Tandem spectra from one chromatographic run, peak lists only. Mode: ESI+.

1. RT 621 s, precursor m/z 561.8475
idx	M/Z	relative abundance
1	307.3249	16.9
2	399.3167	20.9
3	413.3274	19.2
4	417.3954	28.4
5	419.4502	14.4
6	431.4190	48.1
7	433.3840	21.1
8	445.4115	28.9
9	446.4207	21.0
10	449.3698	29.2
11	525.4403	71.0
12	526.4078	25.2
13	543.4364	100.0
14	544.4579	30.5

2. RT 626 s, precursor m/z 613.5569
idx	M/Z	relative abundance
1	259.0721	57.2
2	276.1268	66.7
3	316.1303	24.2
4	332.1367	26.4
5	334.1751	100.0
6	338.1898	39.7
7	339.1850	20.3
8	356.2145	34.0
9	409.2471	29.3
10	496.2997	44.1
11	524.2635	38.3
12	542.2497	50.1
13	585.3127	30.9
14	595.2498	23.5

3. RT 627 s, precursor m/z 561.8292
idx	M/Z	relative abundance
1	319.2985	19.6
2	413.4192	21.4
3	417.3897	20.4
4	419.4229	34.1
5	431.4070	66.8
6	432.4250	25.9
7	433.4377	52.3
8	435.3651	20.0
9	445.4266	35.3
10	449.3842	31.3
11	525.4664	100.0
12	526.4222	46.1
13	543.4341	78.3
14	544.4230	29.1

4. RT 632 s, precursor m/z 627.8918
idx	M/Z	relative abundance
1	274.0887	16.3
2	275.0526	37.6
3	292.1040	37.0
4	310.2383	13.5
5	338.2217	33.4
6	425.2629	17.1
7	496.2287	15.5
8	524.2759	20.1
9	582.2805	28.6
10	583.2735	12.5
11	601.2426	15.7
12	610.2833	22.2
13	611.2852	100.0
14	612.2242	52.1

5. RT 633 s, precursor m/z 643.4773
idx	M/Z	relative abundance
1	288.0352	15.1
2	289.0997	3.9
3	306.0758	11.9
4	338.1669	6.4
5	425.2361	3.8
6	482.2849	5.2
7	494.3084	7.6
8	538.2877	3.5
9	599.2863	30.0
10	600.2535	9.1
11	615.3226	3.0
12	625.2527	100.0
13	626.2313	29.5
14	627.2070	5.4

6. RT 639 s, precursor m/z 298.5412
idx	M/Z	relative abundance
1	121.1156	10.0
2	147.1470	16.3
3	183.0507	3.7
4	244.3038	15.0
5	279.1988	100.0
6	280.2081	14.7
7	282.2722	16.7

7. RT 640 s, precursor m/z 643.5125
idx	M/Z	relative abundance
1	288.0299	12.9
2	289.0483	3.2
3	306.0621	12.2
4	425.1966	4.1
5	482.2448	7.3
6	483.2219	3.5
7	508.1493	2.5
8	598.2383	2.7
9	599.3216	23.5
10	600.2375	6.4
11	615.2836	2.6
12	625.2515	100.0
13	626.2292	32.6
14	627.2731	6.1

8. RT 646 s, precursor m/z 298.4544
idx	M/Z	relative abundance
1	183.1378	100.0
2	184.1658	13.8
3	243.1920	2.1
4	251.2572	7.7
5	261.2010	3.4
6	279.2010	70.2
7	280.1816	11.2

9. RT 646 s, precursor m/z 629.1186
idx	M/Z	relative abundance
1	275.0789	23.0
2	292.1274	20.0
3	338.1859	17.6
4	356.1747	9.1
5	425.2411	12.6
6	496.2840	10.3
7	524.3228	11.7
8	542.2145	9.7
9	585.3593	9.9
10	609.2731	16.3
11	610.2068	35.0
12	611.2413	100.0
13	612.2436	52.9
14	613.2810	13.5

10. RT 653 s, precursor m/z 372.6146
idx	M/Z	relative abundance
1	117.8966	4.0
2	120.1179	93.7
3	177.0532	3.6
4	201.1781	3.1
5	227.1246	4.0
6	326.4048	8.5
7	328.4056	100.0
8	330.3947	3.1
9	345.2493	5.1
10	349.1729	6.1
11	351.1293	3.2
12	353.2421	4.3
13	356.1363	4.9
14	369.7438	4.5

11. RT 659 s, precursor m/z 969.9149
idx	M/Z	relative abundance
1	543.1399	6.0
2	551.1658	2.2
3	561.1709	56.9
4	562.1769	8.4
5	579.1738	100.0
6	580.1841	17.6
7	735.3884	2.1
8	951.4880	14.8
9	952.4857	6.5

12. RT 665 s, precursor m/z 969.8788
idx	M/Z	relative abundance
1	533.1902	3.5
2	543.1872	2.2
3	561.2008	53.2
4	562.1858	12.9
5	579.1638	100.0
6	580.1285	16.6
7	735.4493	2.4
8	951.4986	14.4
9	952.4843	4.9

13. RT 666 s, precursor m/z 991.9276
idx	M/Z	relative abundance
1	454.1738	13.0
2	532.1736	18.2
3	601.1654	32.5
4	739.3647	15.0
5	798.4448	15.8
6	827.3527	16.4
7	844.4529	100.0
8	845.4286	44.3
9	846.4664	13.5
10	971.3522	22.4
11	972.1703	14.5
12	972.4524	14.2
13	973.5392	46.2
14	974.3970	42.3

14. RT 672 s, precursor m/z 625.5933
idx	M/Z	relative abundance
1	209.2034	20.8
2	226.1490	13.6
3	310.2043	13.8
4	328.0820	49.4
5	338.2148	38.3
6	494.2722	45.6
7	495.2337	18.0
8	520.2816	40.9
9	538.2692	19.8
10	563.2281	16.0
11	581.2471	100.0
12	582.2921	38.7
13	597.2603	35.2
14	607.1900	20.2

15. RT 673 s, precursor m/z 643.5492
idx	M/Z	relative abundance
1	226.2717	4.9
2	288.0651	13.0
3	306.0840	9.9
4	338.2021	7.3
5	443.2997	3.7
6	482.2516	3.9
7	494.2519	9.1
8	598.2524	4.4
9	599.2892	26.9
10	600.2347	6.4
11	615.2138	4.2
12	625.2429	100.0
13	626.2183	35.7
14	627.2578	13.8

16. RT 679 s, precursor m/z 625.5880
idx	M/Z	relative abundance
1	209.1845	21.6
2	288.0996	19.9
3	325.3339	23.3
4	338.1731	52.0
5	482.2394	20.0
6	494.2805	31.5
7	520.2069	26.9
8	581.2665	100.0
9	582.1920	25.2
10	597.2699	29.1
11	607.1820	50.4
12	608.3199	46.9
13	609.2838	33.7
14	610.2238	29.3

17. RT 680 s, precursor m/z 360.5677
idx	M/Z	relative abundance
1	268.2914	100.0
2	269.2583	15.6
3	301.1918	32.2
4	323.3119	2.4
5	341.3100	10.5
6	342.2472	2.9

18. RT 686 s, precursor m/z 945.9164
idx	M/Z	relative abundance
1	510.2532	2.3
2	543.2260	3.4
3	561.1568	65.5
4	562.2023	13.8
5	579.1664	100.0
6	580.1517	30.4
7	927.4651	15.6
8	928.4609	7.2

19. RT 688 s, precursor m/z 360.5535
idx	M/Z	relative abundance
1	249.0448	5.2
2	261.9627	12.9
3	262.9581	2.9
4	263.1678	4.3
5	268.2649	100.0
6	269.3196	21.6
7	287.0581	4.3
8	301.2247	14.1
9	313.3658	4.8
10	329.8346	3.0
11	341.1486	8.3
12	342.1109	3.8
13	344.0218	3.8
14	345.9908	2.8

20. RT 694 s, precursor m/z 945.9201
idx	M/Z	relative abundance
1	543.1920	2.8
2	561.2024	57.4
3	562.1904	6.4
4	579.1741	100.0
5	580.1902	13.9
6	711.3978	2.1
7	925.1603	2.8
8	926.4715	2.4
9	927.4998	13.9
10	928.4883	8.8
11	943.6127	2.1

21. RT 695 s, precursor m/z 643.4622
idx	M/Z	relative abundance
1	279.2223	15.7
2	288.1029	9.4
3	306.0246	7.2
4	319.0205	6.0
5	338.2170	5.9
6	347.0245	11.8
7	365.0095	12.9
8	425.2400	4.7
9	599.2948	28.7
10	600.2861	7.2
11	607.1918	4.8
12	615.2330	6.0
13	625.2432	100.0
14	626.2952	35.0

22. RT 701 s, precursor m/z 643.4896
idx	M/Z	relative abundance
1	226.1894	5.6
2	269.1367	4.1
3	288.0534	12.3
4	306.0310	9.4
5	338.2238	3.8
6	356.2195	3.7
7	482.2083	6.1
8	494.2371	5.5
9	599.2904	28.8
10	600.2312	5.8
11	624.4420	9.6
12	625.2382	100.0
13	626.2466	36.5
14	627.3209	17.3

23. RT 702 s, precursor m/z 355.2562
idx	M/Z	relative abundance
1	109.1154	5.3
2	149.1579	4.6
3	163.0437	9.7
4	165.1017	6.3
5	197.0667	4.9
6	214.2097	5.8
7	245.2153	43.4
8	263.2375	61.6
9	281.1960	9.9
10	309.1240	9.5
11	314.1192	5.3
12	335.2962	7.9
13	336.2678	19.8
14	337.2923	100.0

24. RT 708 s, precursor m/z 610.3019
idx	M/Z	relative abundance
1	212.0281	2.1
2	226.0365	5.1
3	286.0663	2.1
4	289.0068	2.5
5	310.1325	3.6
6	312.0605	4.6
7	315.0874	2.3
8	326.0396	3.2
9	328.1028	3.2
10	330.1099	16.9
11	331.1631	5.1
12	332.1195	100.0
13	333.0784	26.6

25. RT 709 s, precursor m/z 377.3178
idx	M/Z	relative abundance
1	195.0190	30.0
2	223.2514	10.5
3	239.9608	10.7
4	249.1198	19.2
5	251.1324	46.1
6	279.1874	10.6
7	293.1954	29.9
8	330.1042	29.0
9	332.0947	100.0
10	335.2826	10.6
11	341.7725	11.5
12	348.2901	54.2
13	358.2313	11.1
14	359.3260	14.1

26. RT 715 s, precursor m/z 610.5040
idx	M/Z	relative abundance
1	282.1824	4.9
2	312.1077	5.7
3	328.0706	5.7
4	330.0758	26.3
5	331.0428	4.4
6	332.1039	100.0
7	333.1031	20.9
8	575.3813	6.6
9	590.4130	4.8
10	591.0270	4.6
11	591.3140	5.4
12	592.1611	15.8
13	593.0004	5.8
14	593.3839	10.6

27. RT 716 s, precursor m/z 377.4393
idx	M/Z	relative abundance
1	157.0779	38.7
2	159.1175	28.8
3	171.0740	46.2
4	195.0966	67.7
5	223.0858	27.9
6	249.1362	77.0
7	250.1470	28.2
8	251.1301	100.0
9	252.1705	32.5
10	253.1644	43.5
11	293.1656	77.0
12	307.1483	35.5
13	332.0767	36.8
14	337.1106	67.1

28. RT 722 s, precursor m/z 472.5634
idx	M/Z	relative abundance
1	184.1674	38.6
2	216.1834	24.7
3	300.2714	12.3
4	326.3011	23.5
5	337.3306	10.2
6	344.2827	16.2
7	422.3523	9.4
8	437.2480	30.4
9	440.3940	100.0
10	441.3966	33.0
11	442.4365	8.3
12	453.3525	26.5
13	454.3241	69.4
14	455.3608	29.5

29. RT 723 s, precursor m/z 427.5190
idx	M/Z	relative abundance
1	239.0971	10.2
2	255.1494	9.2
3	267.1381	8.6
4	283.1853	10.7
5	285.2155	15.6
6	301.1078	14.1
7	339.1844	11.6
8	340.1963	8.3
9	381.2424	22.6
10	391.2668	27.2
11	392.1790	10.3
12	408.2245	17.0
13	409.2502	100.0
14	410.2988	39.3

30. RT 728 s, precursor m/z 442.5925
idx	M/Z	relative abundance
1	186.1786	100.0
2	187.1609	8.8
3	282.2440	10.9
4	283.2087	4.1
5	300.2468	39.3
6	301.2485	7.8
7	406.4886	4.9
8	424.4036	13.1
9	425.4091	6.2

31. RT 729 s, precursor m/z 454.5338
idx	M/Z	relative abundance
1	168.1735	5.6
2	198.1671	100.0
3	199.2142	9.4
4	282.2801	13.7
5	283.2123	8.4
6	300.2700	38.8
7	301.2950	7.1
8	308.0798	10.2
9	352.3332	6.3
10	407.0965	9.1
11	412.0781	9.8
12	435.2697	5.7
13	436.3418	19.5
14	437.2003	13.0

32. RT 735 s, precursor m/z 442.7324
idx	M/Z	relative abundance
1	186.1871	100.0
2	187.1939	10.0
3	188.1355	5.2
4	265.1818	3.9
5	282.2963	12.0
6	300.2753	36.3
7	301.2095	9.1
8	308.0712	5.1
9	310.1208	20.3
10	315.0919	3.9
11	407.3385	7.9
12	423.3317	17.0
13	424.3585	15.6
14	425.3360	18.7

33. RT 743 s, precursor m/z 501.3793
idx	M/Z	relative abundance
1	300.3625	15.6
2	305.1618	26.1
3	396.2212	7.4
4	439.2634	9.6
5	442.4711	7.7
6	455.3164	10.3
7	465.2640	11.2
8	477.9821	9.4
9	481.4517	9.7
10	482.3200	100.0
11	483.3764	34.1
12	484.2847	22.7
13	485.2076	9.4
14	490.6601	8.5

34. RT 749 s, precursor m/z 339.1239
idx	M/Z	relative abundance
1	121.1002	29.4
2	135.0857	73.8
3	163.1959	29.1
4	170.9147	24.6
5	185.0045	36.9
6	186.9770	27.8
7	191.0534	26.1
8	225.0236	95.4
9	227.0439	34.4
10	238.9855	66.6
11	241.0299	26.3
12	247.2637	70.9
13	252.9953	26.5
14	265.2202	100.0

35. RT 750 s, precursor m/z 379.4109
idx	M/Z	relative abundance
1	108.0531	8.2
2	201.1781	19.7
3	240.0217	12.2
4	245.0843	11.1
5	269.1161	17.4
6	275.3033	11.3
7	283.0532	10.5
8	293.1883	15.6
9	303.0843	11.2
10	332.1510	10.4
11	334.1121	100.0
12	335.2813	19.8
13	361.1080	8.4
14	363.0529	10.0

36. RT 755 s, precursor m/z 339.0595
idx	M/Z	relative abundance
1	121.1409	25.8
2	149.1379	19.5
3	170.9918	54.3
4	184.9696	43.1
5	199.0165	24.4
6	208.9953	18.9
7	224.9965	58.0
8	226.0299	24.2
9	226.9686	23.3
10	238.9964	100.0
11	240.9880	34.2
12	247.2003	41.6
13	253.0277	29.4
14	265.2077	56.1

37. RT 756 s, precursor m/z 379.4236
idx	M/Z	relative abundance
1	223.1469	31.5
2	225.1339	29.8
3	244.1038	26.6
4	249.1669	100.0
5	250.1783	55.1
6	251.1687	62.2
7	252.2264	26.4
8	253.2063	23.7
9	293.1492	23.4
10	334.1280	22.5
11	339.2034	24.6
12	346.3292	46.2
13	360.9715	25.5
14	375.3080	79.4

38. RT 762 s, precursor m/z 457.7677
idx	M/Z	relative abundance
1	200.1874	2.9
2	212.2490	28.7
3	251.0346	6.0
4	256.1825	3.0
5	267.0031	4.3
6	366.3917	100.0
7	367.3759	23.0
8	411.4345	3.3
9	413.1929	12.9
10	421.3885	4.3
11	438.2793	12.5
12	439.3451	5.8
13	440.3403	7.3
14	441.3690	2.6

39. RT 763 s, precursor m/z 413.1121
idx	M/Z	relative abundance
1	212.2591	10.9
2	245.0063	27.7
3	259.0344	19.6
4	283.2185	18.9
5	284.1216	13.2
6	285.1476	11.3
7	287.0964	13.0
8	337.1726	14.3
9	375.2442	11.1
10	383.3141	14.3
11	393.2711	100.0
12	394.2635	41.7
13	395.2423	16.4
14	396.3648	25.0

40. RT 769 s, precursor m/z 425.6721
idx	M/Z	relative abundance
1	191.1731	17.5
2	203.2068	11.6
3	215.2028	9.7
4	217.1478	12.1
5	229.2150	50.6
6	230.2362	10.6
7	247.1622	57.3
8	248.1021	10.4
9	259.1567	13.5
10	283.1913	10.9
11	297.2271	13.1
12	301.1947	10.1
13	407.3209	100.0
14	408.3101	27.6

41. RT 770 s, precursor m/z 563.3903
idx	M/Z	relative abundance
1	386.2233	37.4
2	433.3227	38.0
3	515.9510	41.9
4	517.1172	39.2
5	518.1453	40.3
6	527.3273	36.9
7	529.3399	33.9
8	543.4220	61.6
9	544.2097	66.4
10	544.4092	34.5
11	545.3093	86.9
12	546.4338	63.4
13	559.5002	47.5
14	561.3408	100.0

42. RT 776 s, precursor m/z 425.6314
idx	M/Z	relative abundance
1	147.0319	14.6
2	161.1075	13.8
3	168.0578	18.3
4	229.1793	22.9
5	247.0806	27.0
6	255.1749	12.9
7	315.2037	15.7
8	367.2076	12.9
9	379.2660	14.7
10	406.2566	63.9
11	407.3408	100.0
12	408.3079	38.8
13	413.1919	23.6
14	415.1719	20.6

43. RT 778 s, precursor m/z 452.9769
idx	M/Z	relative abundance
1	295.1500	34.9
2	309.1739	100.0
3	311.1332	10.9
4	325.1583	61.2
5	410.3058	19.9
6	411.2195	98.7
7	413.2258	90.4
8	431.3537	13.0
9	431.9238	19.8
10	432.3119	22.8
11	432.7837	20.1
12	433.3347	24.9
13	433.9991	13.5
14	434.3760	10.7

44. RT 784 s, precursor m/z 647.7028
idx	M/Z	relative abundance
1	329.1779	6.5
2	347.1765	4.0
3	381.1902	6.4
4	385.1782	5.5
5	441.2342	24.0
6	442.2085	6.9
7	591.3612	8.7
8	603.3023	4.4
9	611.3938	100.0
10	612.3860	22.7
11	613.3427	7.5
12	628.3321	6.3
13	629.4030	4.2
14	630.3857	4.5

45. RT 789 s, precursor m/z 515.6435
idx	M/Z	relative abundance
1	391.2427	2.3
2	395.2795	100.0
3	396.3155	21.5
4	411.3484	2.5
5	435.3298	24.8
6	436.2877	3.7
7	475.9028	2.1
8	497.2594	2.0

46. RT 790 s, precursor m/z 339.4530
idx	M/Z	relative abundance
1	106.9591	7.6
2	111.0564	19.0
3	157.1441	15.7
4	195.2252	16.1
5	213.1868	8.2
6	219.0941	16.6
7	233.0768	10.7
8	240.9653	9.1
9	241.1702	16.7
10	251.1266	14.6
11	255.0270	10.5
12	303.2999	71.8
13	321.2414	100.0
14	327.1793	8.8

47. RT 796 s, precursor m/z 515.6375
idx	M/Z	relative abundance
1	347.2342	5.5
2	391.2687	2.4
3	395.3070	100.0
4	396.3237	23.1
5	397.2124	2.9
6	435.2818	24.1
7	436.3406	6.5
8	473.3344	2.5
9	496.3695	4.7
10	497.2649	5.2
11	499.2468	3.0

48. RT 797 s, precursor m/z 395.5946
idx	M/Z	relative abundance
1	199.0995	40.5
2	248.9911	39.5
3	251.2149	100.0
4	260.3030	37.8
5	269.0982	78.3
6	311.2250	62.1
7	325.1966	100.0
8	337.2418	39.1
9	348.2140	42.5
10	349.1913	72.9
11	359.2982	40.1
12	376.1962	80.0
13	377.2332	74.1
14	378.2141	37.8

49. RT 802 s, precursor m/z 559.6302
idx	M/Z	relative abundance
1	239.0212	5.5
2	265.0730	2.8
3	391.3282	3.2
4	395.3286	2.1
5	439.3396	100.0
6	440.3131	25.4
7	441.2546	2.9
8	455.3267	5.2
9	471.2167	3.0
10	479.3092	23.5
11	480.3046	6.3

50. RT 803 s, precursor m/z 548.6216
idx	M/Z	relative abundance
1	211.0703	11.1
2	262.1595	10.5
3	282.3124	23.9
4	292.2155	100.0
5	293.2474	41.0
6	300.2548	66.3
7	318.3173	15.3
8	357.4081	12.0
9	393.2419	12.7
10	398.3363	20.6
11	419.2926	15.4
12	530.5226	37.1
13	531.3862	11.8
14	532.2565	13.7

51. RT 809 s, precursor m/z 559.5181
idx	M/Z	relative abundance
1	379.3588	6.7
2	397.3039	4.4
3	439.3314	100.0
4	440.3622	21.9
5	479.2645	29.6
6	479.4212	5.9
7	480.3062	7.5
8	481.2791	4.4
9	513.3397	4.2
10	515.3823	4.3
11	540.4033	4.9
12	541.4001	5.7
13	542.2523	5.1
14	543.3931	8.5

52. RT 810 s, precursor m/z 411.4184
idx	M/Z	relative abundance
1	162.1190	25.7
2	190.0455	68.6
3	213.1301	16.7
4	245.0708	18.7
5	267.0989	42.4
6	269.1809	24.4
7	283.1258	100.0
8	285.1164	43.5
9	287.1566	69.7
10	289.0935	48.0
11	315.1547	26.8
12	341.1566	36.2
13	375.2381	26.4
14	393.2887	87.9

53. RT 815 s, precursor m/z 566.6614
idx	M/Z	relative abundance
1	254.1087	3.7
2	341.3238	80.2
3	342.3021	24.7
4	360.8979	3.6
5	385.7134	5.9
6	386.2104	5.8
7	387.2086	100.0
8	387.7393	43.2
9	388.2456	36.9
10	388.7484	21.9
11	415.1303	11.2
12	489.1838	4.1
13	507.2050	6.5
14	509.2433	4.1

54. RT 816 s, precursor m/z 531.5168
idx	M/Z	relative abundance
1	195.0490	100.0
2	251.0635	75.2
3	252.0126	14.5
4	319.1606	9.9
5	337.2928	18.4
6	338.2285	8.5
7	341.3367	11.2
8	359.2189	18.7
9	365.0874	7.7
10	391.1160	13.5
11	411.2708	12.8
12	429.2421	11.5
13	515.4530	9.0
14	522.0915	8.4

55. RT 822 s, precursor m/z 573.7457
idx	M/Z	relative abundance
1	276.2405	67.2
2	349.0529	94.7
3	399.1781	90.6
4	407.1781	61.0
5	446.3031	59.4
6	515.2814	100.0
7	526.0859	81.2
8	536.3284	65.2
9	542.3344	83.2
10	546.2112	68.8
11	556.2136	96.0
12	556.4194	75.9
13	556.7775	62.3
14	565.7098	81.2

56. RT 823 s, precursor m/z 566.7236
idx	M/Z	relative abundance
1	176.9465	2.4
2	313.1894	4.8
3	327.1891	11.3
4	357.3046	8.2
5	379.2317	3.9
6	507.3101	6.5
7	511.3932	25.5
8	519.3534	3.3
9	521.3033	3.3
10	547.4569	3.3
11	548.3989	3.7
12	550.5254	4.0
13	550.9591	6.7
14	551.3466	100.0

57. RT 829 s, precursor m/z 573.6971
idx	M/Z	relative abundance
1	255.0378	26.0
2	340.2259	54.2
3	513.3011	29.4
4	527.2268	40.5
5	535.2917	45.1
6	536.3952	61.9
7	537.4570	40.7
8	539.3820	33.5
9	554.0668	45.5
10	554.4443	62.3
11	555.3696	36.4
12	556.4059	100.0
13	556.5966	36.5
14	557.2980	32.2

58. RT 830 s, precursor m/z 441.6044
idx	M/Z	relative abundance
1	135.1614	40.0
2	145.1366	54.1
3	163.1254	57.0
4	187.0287	41.7
5	189.1440	68.0
6	203.1586	49.0
7	217.1231	45.7
8	229.0944	45.3
9	233.1483	100.0
10	235.0938	64.4
11	285.2477	64.3
12	287.2215	99.3
13	423.3686	88.0
14	424.3826	40.9

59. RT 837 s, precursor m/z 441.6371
idx	M/Z	relative abundance
1	189.1046	37.3
2	203.2044	41.0
3	215.1709	37.5
4	235.0401	24.6
5	287.1759	30.8
6	327.2515	25.6
7	341.0792	30.0
8	345.2783	77.3
9	346.2119	40.0
10	395.0960	31.8
11	422.3402	33.3
12	423.2764	100.0
13	424.3716	46.1
14	425.3298	60.3

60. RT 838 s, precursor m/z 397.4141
idx	M/Z	relative abundance
1	159.1136	33.1
2	227.1546	17.3
3	241.1867	19.1
4	251.0608	24.4
5	255.1517	24.4
6	269.1190	31.6
7	283.1954	41.3
8	285.2171	19.4
9	293.1825	36.0
10	297.2855	19.1
11	311.2230	88.4
12	312.1814	22.9
13	377.2668	100.0
14	378.2809	45.1

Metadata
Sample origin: Fungi
Acquired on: amaZon X
Preparation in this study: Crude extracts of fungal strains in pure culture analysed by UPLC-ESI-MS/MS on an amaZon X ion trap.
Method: UPLC-ESI-MS/MS, amaZon X
Material: crude extract of pure fungal culture
Setting: root endosphere isolate
Data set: Metabolomics-based chemotaxonomy of root endophytic fungi - UPLC-ESI-MS/MS dataset
Tags: Endophytes, Fungi
Accession: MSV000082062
